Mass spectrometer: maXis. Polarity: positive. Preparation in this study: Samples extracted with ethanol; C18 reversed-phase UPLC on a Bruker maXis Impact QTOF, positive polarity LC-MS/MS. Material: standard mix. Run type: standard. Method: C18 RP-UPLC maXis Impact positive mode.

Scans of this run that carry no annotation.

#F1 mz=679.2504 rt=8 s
strong (>30%): 365.136 337.104
medium (5-30%): 366.139 338.109
weak (<5%): 391.093 367.142 339.111

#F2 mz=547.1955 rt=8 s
strong (>30%): 337.105
medium (5-30%): 338.108 233.080
weak (<5%): 339.109

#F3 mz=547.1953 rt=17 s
strong (>30%): 337.105
medium (5-30%): 338.109 233.078
weak (<5%): 339.112

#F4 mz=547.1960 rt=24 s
strong (>30%): 337.105
medium (5-30%): 338.108 233.079
weak (<5%): 339.111

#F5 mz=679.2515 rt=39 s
strong (>30%): 365.137 337.106
medium (5-30%): 366.140 338.109
weak (<5%): 367.141 391.087 365.076

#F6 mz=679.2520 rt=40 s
strong (>30%): 365.137 337.105
medium (5-30%): 366.140 338.106
weak (<5%): 391.089 367.145

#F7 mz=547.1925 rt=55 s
strong (>30%): 337.106
medium (5-30%): 338.110 233.078
weak (<5%): 339.108

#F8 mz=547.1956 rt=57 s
strong (>30%): 337.106
medium (5-30%): 233.079 338.110
weak (<5%): 339.109

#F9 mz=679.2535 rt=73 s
strong (>30%): 365.137 337.105
medium (5-30%): 366.141 338.109 367.145
weak (<5%): 391.081 337.052 485.069 243.098

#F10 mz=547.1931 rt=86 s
strong (>30%): 337.105
medium (5-30%): 338.109 233.078
weak (<5%): 339.110

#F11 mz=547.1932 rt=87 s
strong (>30%): 337.105
medium (5-30%): 338.107 233.077
weak (<5%): 339.110 234.082

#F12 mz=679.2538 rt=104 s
strong (>30%): 365.136 337.105
medium (5-30%): 366.139 338.109
weak (<5%): 391.087 365.050 339.108

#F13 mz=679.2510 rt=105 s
strong (>30%): 365.137 337.106
medium (5-30%): 366.140 338.111
weak (<5%): 391.089 367.143

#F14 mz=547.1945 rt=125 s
strong (>30%): 337.105
medium (5-30%): 338.107 233.078 339.113

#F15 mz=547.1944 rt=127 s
strong (>30%): 337.105
medium (5-30%): 338.107 233.081
weak (<5%): 339.112 215.025

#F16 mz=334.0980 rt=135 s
strong (>30%): 149.060 105.034
medium (5-30%): 150.063 215.024
weak (<5%): 197.013 106.035 95.049 179.004 285.065

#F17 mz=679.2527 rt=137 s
strong (>30%): 365.137 337.105
medium (5-30%): 366.138 338.109
weak (<5%): 367.147

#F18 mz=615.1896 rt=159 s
strong (>30%): 337.105
medium (5-30%): 338.108 301.074
weak (<5%): 271.032 339.110 156.010

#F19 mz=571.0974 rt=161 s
strong (>30%): 301.073
medium (5-30%): 302.077 365.136 293.014 337.103 344.999 156.015 303.071
weak (<5%): 363.008 226.026 294.012 279.094 146.068 261.107

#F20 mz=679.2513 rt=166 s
strong (>30%): 365.137 337.105
medium (5-30%): 366.141 338.108
weak (<5%): 367.145 391.089 365.064

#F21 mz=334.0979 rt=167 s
strong (>30%): 149.060 105.034
medium (5-30%): 215.024 150.062 178.999
weak (<5%): 197.015 160.991 106.037 267.053

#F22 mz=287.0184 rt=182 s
strong (>30%): 108.044 156.012 92.049
medium (5-30%): 110.060 130.017 157.014 109.048
weak (<5%): 120.055 93.052 158.008 132.014 65.038 80.050

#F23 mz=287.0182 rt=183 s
strong (>30%): 108.044 156.012 92.049
medium (5-30%): 110.060 130.017 157.015 109.047 93.053
weak (<5%): 120.054 158.008 132.014 65.039 80.050

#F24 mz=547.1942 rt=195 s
strong (>30%): 337.105
medium (5-30%): 338.108 233.079
weak (<5%): 339.109 234.082 267.054

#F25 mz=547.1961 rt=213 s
strong (>30%): 337.105
medium (5-30%): 338.108 233.078
weak (<5%): 215.024 339.115

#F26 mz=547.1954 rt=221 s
strong (>30%): 337.105
medium (5-30%): 338.109 233.079
weak (<5%): 339.113

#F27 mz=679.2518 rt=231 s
strong (>30%): 365.137 337.105
medium (5-30%): 366.139 338.110
weak (<5%): 367.140 334.066 333.063

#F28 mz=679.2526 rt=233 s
strong (>30%): 365.137 337.104 366.140
medium (5-30%): 338.109
weak (<5%): 367.143 333.065 334.070 391.086

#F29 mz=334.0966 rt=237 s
strong (>30%): 149.060 105.033
medium (5-30%): 215.022 150.062 197.013
weak (<5%): 179.002 285.062 106.038

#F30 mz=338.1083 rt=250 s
strong (>30%): 338.109 215.021 105.034 197.012
medium (5-30%): 267.051 285.061 173.010 179.005 149.060

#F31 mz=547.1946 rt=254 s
strong (>30%): 337.105
medium (5-30%): 338.108 233.079
weak (<5%): 215.021 407.063 339.112

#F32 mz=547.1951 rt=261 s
strong (>30%): 337.104
medium (5-30%): 338.108 233.080
weak (<5%): 407.060 339.113 389.087

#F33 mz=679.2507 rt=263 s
strong (>30%): 365.137 337.105
medium (5-30%): 366.141 338.110
weak (<5%): 391.087 367.144

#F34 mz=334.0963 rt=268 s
strong (>30%): 149.060 105.033
medium (5-30%): 150.063 215.023 197.012
weak (<5%): 106.037

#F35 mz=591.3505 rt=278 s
strong (>30%): 278.191
medium (5-30%): 279.194 233.134
weak (<5%): 234.136 105.069 282.086

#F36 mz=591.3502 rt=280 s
strong (>30%): 278.191
medium (5-30%): 279.195 233.132
weak (<5%): 282.084 234.133 117.068

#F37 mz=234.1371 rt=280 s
strong (>30%): 218.109 191.085 203.086 204.094 205.101 217.102 91.055
medium (5-30%): 155.086 105.070 178.077 117.069 192.092 219.112 202.078

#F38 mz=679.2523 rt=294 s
strong (>30%): 365.137 337.105
medium (5-30%): 366.140 338.108
weak (<5%): 391.088 367.141

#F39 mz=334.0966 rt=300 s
strong (>30%): 149.060 105.033
medium (5-30%): 150.063 215.023 197.011
weak (<5%): 285.065 179.000 106.037 267.054

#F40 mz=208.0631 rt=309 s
strong (>30%): 184.113 105.034 149.059 197.013
medium (5-30%): 70.982 179.001 95.049 84.959 185.112

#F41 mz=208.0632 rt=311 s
strong (>30%): 105.034 149.059 184.112
medium (5-30%): 179.002 95.048 197.012 77.039 84.959

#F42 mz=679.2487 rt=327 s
strong (>30%): 365.136 337.105
medium (5-30%): 366.141 338.108
weak (<5%): 367.145 391.081

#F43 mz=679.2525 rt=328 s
strong (>30%): 365.136 337.106
medium (5-30%): 366.140 338.108
weak (<5%): 367.143

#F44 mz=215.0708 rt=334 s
strong (>30%): 184.112 212.107
medium (5-30%): 185.115 213.111 103.007 121.017 196.112
weak (<5%): 156.082 139.028 105.032 197.012 84.996 56.965 190.048

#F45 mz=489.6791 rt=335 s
strong (>30%): 342.118 328.103 333.114
medium (5-30%): 268.097 314.087 319.098 343.121 489.679 388.107 334.099
weak (<5%): 269.100 316.086 329.106 305.083

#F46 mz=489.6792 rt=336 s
strong (>30%): 342.118 328.103 333.114 268.097
medium (5-30%): 314.087 319.098 343.121 388.108 334.099 489.680 269.100 316.086
weak (<5%): 329.106 305.083

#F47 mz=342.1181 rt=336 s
strong (>30%): 268.097 334.097 105.033 163.076
medium (5-30%): 316.084 314.087 328.102 269.099 342.118 212.107 286.107 298.074 335.101 333.115

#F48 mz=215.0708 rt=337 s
strong (>30%): 184.112 212.106
medium (5-30%): 213.108 103.007 185.116 121.016 139.029 196.113 105.033
weak (<5%): 156.082 179.002 197.015 157.082 84.997

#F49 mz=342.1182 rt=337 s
strong (>30%): 105.033 268.097 163.076 334.097
medium (5-30%): 269.100 314.087 316.086 342.120 328.103 164.080 298.077 212.107 215.025 335.104

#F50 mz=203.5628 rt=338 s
strong (>30%): 184.112
medium (5-30%): 105.031 179.000 197.009 103.008

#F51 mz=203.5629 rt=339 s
strong (>30%): 184.113
medium (5-30%): 105.034 148.991

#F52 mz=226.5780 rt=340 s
strong (>30%): 105.034 212.107 184.111 215.022 95.049
medium (5-30%): 121.015 84.962 185.118

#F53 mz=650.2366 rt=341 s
strong (>30%): 336.121 337.107
medium (5-30%): 338.110

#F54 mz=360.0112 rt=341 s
strong (>30%): 268.097 163.076 105.034
medium (5-30%): 269.100 164.078 215.024 270.101

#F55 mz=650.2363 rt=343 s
strong (>30%): 337.105 336.121
medium (5-30%): 338.109

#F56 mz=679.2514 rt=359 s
strong (>30%): 365.136 337.105
medium (5-30%): 366.140 338.110
weak (<5%): 367.137 391.090 336.120

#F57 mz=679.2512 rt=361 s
strong (>30%): 365.136 337.105
medium (5-30%): 366.140 338.108
weak (<5%): 336.121 367.146 391.089

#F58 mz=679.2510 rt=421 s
strong (>30%): 365.136 337.105
medium (5-30%): 366.140 338.108
weak (<5%): 367.139

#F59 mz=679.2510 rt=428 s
strong (>30%): 365.136 337.105
medium (5-30%): 366.140 338.107
weak (<5%): 367.144

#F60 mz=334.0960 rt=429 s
strong (>30%): 149.059 105.033
medium (5-30%): 215.022 150.062 197.011
weak (<5%): 179.000 106.036 160.992 95.049

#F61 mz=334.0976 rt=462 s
strong (>30%): 149.060 105.034
medium (5-30%): 215.023 197.012 150.063 285.064 179.002 106.038
weak (<5%): 332.337

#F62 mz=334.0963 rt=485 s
strong (>30%): 149.060 105.033
medium (5-30%): 215.017 150.059

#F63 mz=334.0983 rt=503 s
strong (>30%): 149.060 105.033
medium (5-30%): 150.062
weak (<5%): 106.037

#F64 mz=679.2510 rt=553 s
strong (>30%): 365.137 337.105
medium (5-30%): 366.140 338.106
weak (<5%): 367.142

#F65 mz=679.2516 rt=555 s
strong (>30%): 365.136 337.105
medium (5-30%): 366.142 338.108
weak (<5%): 367.142

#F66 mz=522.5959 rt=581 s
strong (>30%): 522.598
medium (5-30%): 520.589
weak (<5%): 184.072

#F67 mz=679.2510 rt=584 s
strong (>30%): 365.136 337.105
medium (5-30%): 366.140 338.107
weak (<5%): 367.142

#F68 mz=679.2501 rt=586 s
strong (>30%): 365.137 337.105
medium (5-30%): 366.140 338.109
weak (<5%): 367.145

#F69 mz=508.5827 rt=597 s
strong (>30%): 508.580
weak (<5%): 506.577

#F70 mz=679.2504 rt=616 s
strong (>30%): 365.136 337.104
medium (5-30%): 366.140 338.110
weak (<5%): 367.144

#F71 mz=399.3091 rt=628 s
strong (>30%): 399.307
medium (5-30%): 115.963 117.959 163.075
weak (<5%): 149.060 149.984 397.287

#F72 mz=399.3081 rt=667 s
strong (>30%): 399.308
medium (5-30%): 115.963 133.972 117.958
weak (<5%): 116.969 135.970

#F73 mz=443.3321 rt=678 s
strong (>30%): 443.336
medium (5-30%): 389.172 315.098 352.680 333.106 259.037 354.180 353.671 119.959 441.314 179.068 390.168 297.118

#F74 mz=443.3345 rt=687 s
strong (>30%): 443.333 389.169
medium (5-30%): 315.098 179.067 259.034 333.109 135.969 343.168 177.026

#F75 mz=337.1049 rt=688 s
strong (>30%): 337.105
medium (5-30%): 335.182
weak (<5%): 174.989 189.006

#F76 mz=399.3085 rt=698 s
strong (>30%): 399.308
medium (5-30%): 115.963 117.960
weak (<5%): 397.285 135.970 116.971

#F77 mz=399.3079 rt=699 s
strong (>30%): 399.308
medium (5-30%): 115.963
weak (<5%): 117.959 149.986 133.977

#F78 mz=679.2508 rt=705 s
strong (>30%): 365.136 337.105
medium (5-30%): 366.140 338.108

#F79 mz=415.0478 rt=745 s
strong (>30%): 149.060 105.034
medium (5-30%): 283.027 239.001 150.984 212.984 150.063 195.010 106.035
weak (<5%): 257.011 265.017 194.978 230.996 168.996
